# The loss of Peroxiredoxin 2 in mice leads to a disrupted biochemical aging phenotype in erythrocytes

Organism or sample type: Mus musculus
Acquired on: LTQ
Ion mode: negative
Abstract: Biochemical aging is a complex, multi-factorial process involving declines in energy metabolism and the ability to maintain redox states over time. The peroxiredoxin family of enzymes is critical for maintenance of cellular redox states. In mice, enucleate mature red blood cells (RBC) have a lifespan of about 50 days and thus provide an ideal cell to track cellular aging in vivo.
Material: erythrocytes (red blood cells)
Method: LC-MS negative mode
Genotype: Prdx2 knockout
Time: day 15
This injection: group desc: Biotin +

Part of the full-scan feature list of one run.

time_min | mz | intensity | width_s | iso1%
6.05 | 478.6 | 3.3e3 | 4 | -
6.05 | 260.2 | 2.7e3 | 6 | -
6.06 | 822.2 | 1.1e4 | 6 | -
6.06 | 491.3 | 6.5e3 | 6 | -
6.06 | 414.5 | 6.1e3 | 4 | -
6.06 | 438.7 | 5.9e3 | 2 | -
6.06 | 140.2 | 5.9e3 | 17 | -
6.06 | 695.5 | 5.5e3 | 2 | -
6.06 | 391.2 | 5.3e3 | 12 | -
6.06 | 274.3 | 4.6e3 | 4 | -
6.06 | 234.2 | 4.3e3 | 13 | -
6.06 | 210.1 | 1.2e4 | 7 | -
6.06 | 886.9 | 1.2e4 | 5 | -
6.06 | 400.5 | 1.0e4 | 2 | -
6.06 | 882.1 | 9.8e3 | 8 | 68
6.06 | 863.3 | 8.0e3 | 4 | -
6.06 | 619.7 | 6.5e3 | 2 | -
6.06 | 714.5 | 5.8e3 | 8 | 46
6.06 | 504.5 | 3.1e3 | 2 | -
6.07 | 372.3 | 1.2e4 | 2 | -
6.07 | 700.8 | 5.9e3 | 3 | -
6.07 | 355.1 | 5.7e3 | 2 | -
6.07 | 850.3 | 4.3e3 | 13 | -
6.07 | 424.7 | 4.3e3 | 6 | -
6.07 | 337.3 | 3.8e3 | 4 | -
6.07 | 824.4 | 3.7e3 | 6 | -
6.07 | 482.4 | 3.5e3 | 4 | -
6.07 | 944.2 | 3.3e3 | 4 | -
6.08 | 453.4 | 4.7e3 | 10 | -
6.08 | 706.9 | 4.5e3 | 2 | -
6.08 | 771.7 | 4.5e3 | 3 | -
6.08 | 322.6 | 4.2e3 | 6 | -
6.08 | 357.6 | 3.8e3 | 4 | -
6.08 | 710.5 | 3.1e3 | 4 | -
6.08 | 905.8 | 3.0e3 | 6 | -
6.08 | 519.5 | 7.7e3 | 5 | -
6.08 | 441.0 | 7.5e3 | 2 | -
6.08 | 439.5 | 6.5e3 | 12 | -
6.08 | 443.1 | 5.9e3 | 7 | -
6.08 | 752.5 | 5.6e3 | 3 | -
